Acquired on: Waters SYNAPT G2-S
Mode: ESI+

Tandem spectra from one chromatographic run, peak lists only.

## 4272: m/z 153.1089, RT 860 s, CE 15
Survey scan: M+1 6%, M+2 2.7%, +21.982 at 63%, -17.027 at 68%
strong (>30%): 98.064 113.091 153.111
medium (5-30%): 91.035

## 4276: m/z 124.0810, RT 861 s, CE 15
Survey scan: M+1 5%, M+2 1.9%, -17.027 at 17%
strong (>30%): 77.030 124.080

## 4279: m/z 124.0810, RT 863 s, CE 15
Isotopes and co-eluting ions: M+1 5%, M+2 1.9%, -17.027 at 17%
strong (>30%): 81.037 94.940 112.090

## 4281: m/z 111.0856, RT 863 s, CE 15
strong (>30%): 50.999 55.897 63.061 64.990 71.081 77.037 77.078 77.898 78.030 82.875 86.016 87.056 91.043 94.058 95.053 97.070 102.100 102.893 103.890 104.020 107.039 108.865

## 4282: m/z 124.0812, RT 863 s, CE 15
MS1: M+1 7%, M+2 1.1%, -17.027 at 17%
strong (>30%): 61.996 107.052 110.064 124.082

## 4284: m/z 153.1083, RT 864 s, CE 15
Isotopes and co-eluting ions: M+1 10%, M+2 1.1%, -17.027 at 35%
strong (>30%): 98.065 110.068
medium (5-30%): 111.087 153.110

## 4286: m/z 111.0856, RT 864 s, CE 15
strong (>30%): 98.954 111.087
medium (5-30%): 97.951

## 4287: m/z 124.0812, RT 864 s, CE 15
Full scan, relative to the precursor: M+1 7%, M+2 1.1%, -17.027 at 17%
strong (>30%): 107.054 124.080
medium (5-30%): 70.059 122.062

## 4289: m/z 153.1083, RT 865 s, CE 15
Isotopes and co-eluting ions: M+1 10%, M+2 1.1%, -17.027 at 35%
strong (>30%): 72.074 114.096 119.053 125.976 153.107

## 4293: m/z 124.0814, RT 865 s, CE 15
strong (>30%): 58.308 66.908 70.058 86.523 91.285 96.936

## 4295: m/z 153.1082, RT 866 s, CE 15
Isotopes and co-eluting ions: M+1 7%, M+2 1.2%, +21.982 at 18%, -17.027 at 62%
strong (>30%): 70.057 78.168 153.108
medium (5-30%): 92.784 110.569

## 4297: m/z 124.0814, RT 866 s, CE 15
strong (>30%): 84.099 95.052 97.070 121.080

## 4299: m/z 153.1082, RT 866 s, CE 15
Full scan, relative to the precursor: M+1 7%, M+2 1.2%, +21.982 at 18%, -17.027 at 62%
strong (>30%): 126.098 137.087
medium (5-30%): 96.064 115.959

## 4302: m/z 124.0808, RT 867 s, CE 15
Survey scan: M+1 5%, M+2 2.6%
strong (>30%): 55.995 75.029 107.054 124.083

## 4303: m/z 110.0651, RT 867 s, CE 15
strong (>30%): 69.038 98.077 100.951

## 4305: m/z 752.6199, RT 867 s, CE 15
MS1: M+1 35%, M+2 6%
strong (>30%): 227.198
medium (5-30%): 228.204 752.619
weak (<5%): 200.149 228.197 257.040 272.236 321.965 386.749 394.889 548.811 552.113 559.579 623.180 737.751

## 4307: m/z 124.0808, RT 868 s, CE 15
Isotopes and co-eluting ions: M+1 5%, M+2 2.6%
strong (>30%): 68.043 108.051 111.073 124.082

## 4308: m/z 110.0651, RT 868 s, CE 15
strong (>30%): 95.944 110.064

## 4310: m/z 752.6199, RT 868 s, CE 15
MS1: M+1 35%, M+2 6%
strong (>30%): 227.198
medium (5-30%): 228.198 228.203 752.614 752.629
weak (<5%): 81.062 122.919 155.959 176.876 188.133 453.365 491.282 541.904 561.598 575.009 668.342 704.558

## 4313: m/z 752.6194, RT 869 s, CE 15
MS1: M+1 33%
strong (>30%): 227.199
medium (5-30%): 228.204 752.620
weak (<5%): 258.977 323.339 367.293 439.810 450.780 476.189 518.831 547.758 559.858 563.593 573.091 638.141 640.505

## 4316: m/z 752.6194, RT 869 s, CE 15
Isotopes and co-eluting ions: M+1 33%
strong (>30%): 227.199
medium (5-30%): 228.201 752.616 752.631
weak (<5%): 109.094 221.888 228.195 398.898 461.308 514.345 623.677 696.380 747.448

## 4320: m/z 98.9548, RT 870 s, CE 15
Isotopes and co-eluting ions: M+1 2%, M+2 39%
strong (>30%): 52.385 73.771 74.715 96.407

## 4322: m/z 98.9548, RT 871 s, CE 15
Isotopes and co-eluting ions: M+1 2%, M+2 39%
strong (>30%): 69.604 72.587 88.679

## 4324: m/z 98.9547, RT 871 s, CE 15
strong (>30%): 55.045 60.062 66.956 69.009 85.884 92.933 94.122
medium (5-30%): 51.925 54.975 57.086 63.904 69.956 69.975 70.902 70.984 76.894 77.956 82.982 84.116 84.911 85.973 90.041 90.069

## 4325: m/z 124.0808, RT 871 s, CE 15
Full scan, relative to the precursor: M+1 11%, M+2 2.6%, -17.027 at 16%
strong (>30%): 107.509 108.693 109.278

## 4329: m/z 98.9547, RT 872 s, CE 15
strong (>30%): 64.777 82.914

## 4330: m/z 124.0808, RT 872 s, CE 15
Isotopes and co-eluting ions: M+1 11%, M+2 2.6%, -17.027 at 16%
strong (>30%): 110.061 124.080
medium (5-30%): 59.974

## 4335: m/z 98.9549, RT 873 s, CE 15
strong (>30%): 53.054 61.997 63.921 65.943 69.978 69.989 71.014 75.976 77.090 87.995 93.082

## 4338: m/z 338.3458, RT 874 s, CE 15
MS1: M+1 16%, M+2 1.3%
strong (>30%): 93.004 97.960 100.071 106.034 109.095 130.106 132.901 137.054 139.960 140.866 150.913 160.057 173.025 181.912 187.096 188.990 197.055 211.917 214.011 217.995 247.241 252.083 281.140 296.152 297.152 309.171 321.318 328.681 330.762
medium (5-30%): 67.047 128.100 163.142 167.877 223.054 280.115 280.300

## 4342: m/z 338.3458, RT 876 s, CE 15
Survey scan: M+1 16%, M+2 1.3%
strong (>30%): 70.058 97.983 98.947 134.940 138.098 139.988 140.912 142.986 144.049 149.128 160.994 161.092 169.007 169.106 172.861 182.023 182.862 188.114 196.875 198.026 201.039 201.110 204.891 208.835 210.909 227.885 235.046 239.129 240.147 241.292 249.991 252.121 254.057 293.157 321.323 324.157

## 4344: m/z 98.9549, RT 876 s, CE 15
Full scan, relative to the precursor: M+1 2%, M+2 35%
strong (>30%): 64.956 66.000 78.995 79.953 83.095 88.995 90.945 90.995 95.889
medium (5-30%): 60.058 78.040

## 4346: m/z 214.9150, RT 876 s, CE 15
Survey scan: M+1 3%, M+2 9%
strong (>30%): 105.063 116.046 124.063 126.985 131.057 133.045 133.068 134.937 156.889 174.075 174.097 186.107 202.070 202.119
medium (5-30%): 81.038 97.035 107.039 110.065 113.946 130.929 133.926 134.053 137.064 140.909 141.892 146.078 158.065 160.086 170.967 175.093 175.887 192.874 196.806 199.094 200.112 202.112

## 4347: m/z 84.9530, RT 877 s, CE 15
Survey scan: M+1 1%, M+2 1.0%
strong (>30%): 84.953

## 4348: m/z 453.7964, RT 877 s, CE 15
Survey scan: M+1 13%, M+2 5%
strong (>30%): 84.953 102.069 112.919 161.025 180.133 190.006 195.843 199.791 204.834 214.918 224.113 237.037 243.819 256.994 258.053 285.854 289.032 289.807 295.269 297.784 302.224 321.823 324.818 328.781 331.361 331.850 333.146 338.802 346.902 348.817 351.197 354.756 372.205 375.157 398.206 422.831

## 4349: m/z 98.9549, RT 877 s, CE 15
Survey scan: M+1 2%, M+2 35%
strong (>30%): 58.049

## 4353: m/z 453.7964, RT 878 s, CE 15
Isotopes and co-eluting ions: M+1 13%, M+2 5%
strong (>30%): 95.078 205.104 214.915 219.843 224.834 227.956 248.838 283.999 327.851 333.143
medium (5-30%): 76.026 84.955 97.069 110.064 170.886 190.887 196.843 196.849 202.893 216.096 217.049 218.891 225.848 227.943 230.090 252.072 257.825 271.012 279.974 287.857 304.302 344.881 352.814 353.229 362.886 424.058

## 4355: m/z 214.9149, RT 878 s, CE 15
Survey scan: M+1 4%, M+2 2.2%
strong (>30%): 75.013 95.017 98.956 103.984 109.069 109.111 110.090 110.972 123.850 124.094 132.949 134.940 138.038 140.910 146.929 156.101 165.108 174.792 182.953 196.147 198.776 202.059 203.126 204.137 207.768 211.232
medium (5-30%): 77.032 101.948 133.893 153.024 170.894 187.979

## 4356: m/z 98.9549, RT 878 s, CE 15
strong (>30%): 84.933 87.974 96.040

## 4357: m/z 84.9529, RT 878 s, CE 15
strong (>30%): 62.959

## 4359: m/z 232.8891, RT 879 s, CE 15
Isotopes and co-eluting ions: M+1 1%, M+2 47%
strong (>30%): 76.935 105.065 108.048 128.055 135.085 136.893 138.061 144.078 150.016 150.901 150.908 152.974 162.097 175.927 179.078 201.038
